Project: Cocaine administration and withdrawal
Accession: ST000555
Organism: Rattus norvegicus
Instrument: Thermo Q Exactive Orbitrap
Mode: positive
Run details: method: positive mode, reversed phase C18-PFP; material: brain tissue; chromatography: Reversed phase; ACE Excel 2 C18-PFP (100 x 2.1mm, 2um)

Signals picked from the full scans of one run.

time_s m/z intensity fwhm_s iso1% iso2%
288 184.2 2.7e4 28 - -
288 915.4 9.2e4 3 - -
289 924.1 1.1e5 2 11 -
289 996.6 9.9e4 3 - -
289 883.7 8.3e4 4 - -
289 993.5 6.7e4 5 - -
289 891.2 5.8e4 1 - -
289 926.1 4.3e4 4 - -
289 898.5 2.7e4 3 - -
289 961.6 1.1e5 3 - -
289 970.6 1.1e5 3 - -
289 937.1 1.0e5 1 - -
289 963.7 7.9e4 3 - -
289 938.5 7.8e4 3 - -
289 982.8 7.7e4 3 50 -
289 976.8 7.2e4 2 - -
289 949.8 6.9e4 2 - -
289 907.3 6.6e4 2 - -
289 966.6 4.6e4 5 - -
289 951.3 4.3e4 2 - -
289 995.1 2.9e4 4 - -
290 918.8 1.2e5 3 - -
290 940.9 1.1e5 4 - -
290 990.0 9.0e4 4 - -
290 998.4 8.4e4 3 - -
290 981.8 7.7e4 2 - -
290 909.5 5.8e4 3 - -
290 912.2 5.5e4 3 - -
290 864.4 5.1e4 1 - -
290 835.9 4.9e4 3 - -
290 242.1 4.7e4 4 - -
290 978.9 4.0e4 4 - -
290 858.7 3.4e4 3 - -
290 850.3 3.2e4 4 - -
290 933.0 9.8e4 4 - -
290 918.2 8.5e4 2 - -
290 973.2 8.2e4 3 - -
290 875.8 4.5e4 3 - -
290 927.5 3.7e4 2 - -
290 219.1 3.5e4 3 - -
290 935.0 1.2e5 3 - -
290 897.1 9.3e4 3 - -
290 952.8 6.8e4 4 - -
290 865.2 5.5e4 4 - -
290 969.8 5.4e4 4 - -
290 996.1 4.7e4 4 - -
290 797.7 3.9e4 4 - -
290 867.5 3.1e4 3 - -
290 840.3 2.8e4 3 - -
291 986.4 9.8e4 4 - -
291 944.1 7.8e4 2 - -
291 878.3 5.9e4 1 - -
291 992.9 3.1e4 3 - -
291 497.8 3.0e4 3 - -
291 206.2 6.0e4 3 - -
291 907.2 4.2e4 6 - -
291 759.9 3.8e4 3 - -
291 942.7 3.2e4 2 - -
292 870.7 5.6e4 3 - -
292 895.7 4.1e4 3 - -
292 936.7 4.0e4 4 - -
293 932.1 4.6e4 3 - -
293 922.9 4.4e4 3 - -
293 907.8 4.3e4 3 - -
293 889.7 3.7e4 2 - -
293 898.1 3.5e4 3 - -
293 910.9 2.8e4 2 - -
293 873.0 2.7e4 4 - -
293 985.2 3.3e4 1 - -
293 351.4 2.7e4 3 - -
293 293.7 6.9e4 3 - -
293 296.2 5.3e4 4 - -
293 404.0 4.2e4 4 - -
293 409.6 3.8e4 2 - -
293 308.4 3.4e4 3 - -
293 117.3 3.2e4 10 - -
293 352.2 3.0e4 2 - -
293 414.4 2.8e4 3 - -
294 253.0 1.1e5 3 - -
294 265.0 9.0e4 3 - -
294 376.2 8.9e4 2 - -
294 377.0 8.7e4 2 - -
294 408.0 8.6e4 3 - -
294 262.9 8.5e4 4 - -
294 293.2 7.0e4 6 - -
294 86.5 5.5e4 4 - -
294 296.6 4.9e4 4 - -
294 390.3 4.7e4 3 - -
294 364.6 4.1e4 2 - -
294 408.8 3.9e4 3 - -
294 403.4 3.6e4 4 - -
294 310.5 3.5e4 3 - -
294 299.0 3.4e4 3 - -
294 806.6 3.2e4 4 - -
294 345.2 3.2e4 4 - -
294 447.3 2.8e4 2 - -
294 240.2 2.8e4 3 - -
294 388.2 2.8e4 3 - -
294 345.9 2.7e4 3 - -
294 508.2 2.7e4 3 - -
294 402.4 2.7e4 4 - -
294 405.6 1.1e5 3 42 -
294 374.2 7.4e4 3 - -
294 862.4 7.4e4 3 - -
294 390.8 5.8e4 3 - -
294 365.1 4.4e4 3 - -
294 545.3 3.8e4 2 42 -
294 384.9 3.6e4 4 - -
294 378.9 3.4e4 2 - -
294 502.2 3.3e4 2 - -
294 389.2 3.2e4 2 - -
294 410.5 2.9e4 3 - -
294 275.1 2.7e4 9 - -
295 270.1 6.4e4 3 - -
295 277.0 5.0e4 5 - -
295 410.1 3.9e4 4 - -
295 262.1 3.4e4 4 - -
295 266.1 3.0e4 4 - -
295 284.3 2.8e4 5 - -
295 292.3 4.5e4 4 - -
295 278.0 3.0e4 9 - -
296 927.3 3.2e4 4 - -
296 475.4 3.0e4 2 - -
296 511.3 2.8e4 6 - -
296 470.2 2.6e4 6 - -
296 505.6 6.7e4 4 - -
296 164.3 5.2e4 20 - -
297 231.2 3.3e4 8 - -
297 113.2 2.8e4 20 - -
297 179.2 1.1e5 3 - -
297 315.3 2.7e4 5 - -
298 451.1 4.8e4 2 41 -
298 350.2 3.5e4 4 - -
298 467.4 8.8e4 2 - -
298 503.4 2.9e4 2 - -
298 343.3 2.8e4 3 - -
299 498.2 4.6e4 3 38 -
299 497.3 2.9e4 2 - -
299 223.2 4.6e4 19 - -
299 250.1 2.9e4 4 - -
300 309.2 3.5e4 4 - -
300 304.1 3.2e4 10 - -
300 326.4 6.5e4 2 - -
300 232.1 5.7e4 3 - -
300 264.0 5.3e4 3 - -
300 269.1 4.4e4 8 - -
300 384.2 3.5e4 3 - -
300 293.1 3.1e4 6 - -
300 288.1 2.9e4 10 - -
300 212.2 2.7e4 12 - -
301 215.2 4.0e4 9 - -
301 221.2 2.6e4 20 - -
301 300.1 1.0e5 2 - -
301 258.0 6.0e4 3 - -
301 241.1 4.1e4 3 - -
301 237.2 3.2e4 18 - -
302 195.1 9.4e4 4 - -
302 294.2 4.5e4 7 - -
302 484.1 3.7e4 2 - -
302 298.2 3.6e4 4 - -
302 248.1 3.3e4 4 - -
302 598.8 3.0e4 1 47 -
302 234.0 1.1e5 4 - -
302 271.2 6.0e4 3 - -
302 329.3 5.2e4 8 - -
302 446.9 3.9e4 3 - -
302 533.5 3.3e4 3 - -
302 528.3 3.2e4 3 - -
302 564.5 3.0e4 1 53 -
303 335.2 8.6e4 3 - -
303 389.1 7.9e4 2 32 -
303 239.2 5.5e4 5 - -
303 558.3 4.2e4 3 56 -
303 357.4 3.7e4 2 - -
303 373.2 3.5e4 5 - -
303 391.2 6.5e4 2 - -
303 563.5 4.2e4 3 - -
303 526.3 3.7e4 3 - -
303 420.0 3.5e4 2 - -
303 392.2 3.2e4 3 - -
303 393.2 2.9e4 4 - -
303 372.4 2.6e4 3 - -
304 334.0 8.1e4 2 - -
304 339.3 4.6e4 3 - -
304 353.2 3.7e4 2 - -
304 284.1 9.1e4 2 - -
304 525.3 5.7e4 3 - -
304 286.2 2.9e4 28 - -
304 368.4 2.8e4 3 - -
304 400.4 7.0e4 2 25 -
304 520.0 6.1e4 2 45 -
304 267.2 5.7e4 4 - -
304 401.6 3.5e4 4 - -
305 262.1 6.3e4 2 - -
305 454.1 3.5e4 2 45 -
305 503.1 3.4e4 4 - -
305 459.2 3.2e4 3 - -
305 570.2 7.2e4 2 41 -
305 426.4 6.3e4 2 - -
305 545.5 6.2e4 2 41 -
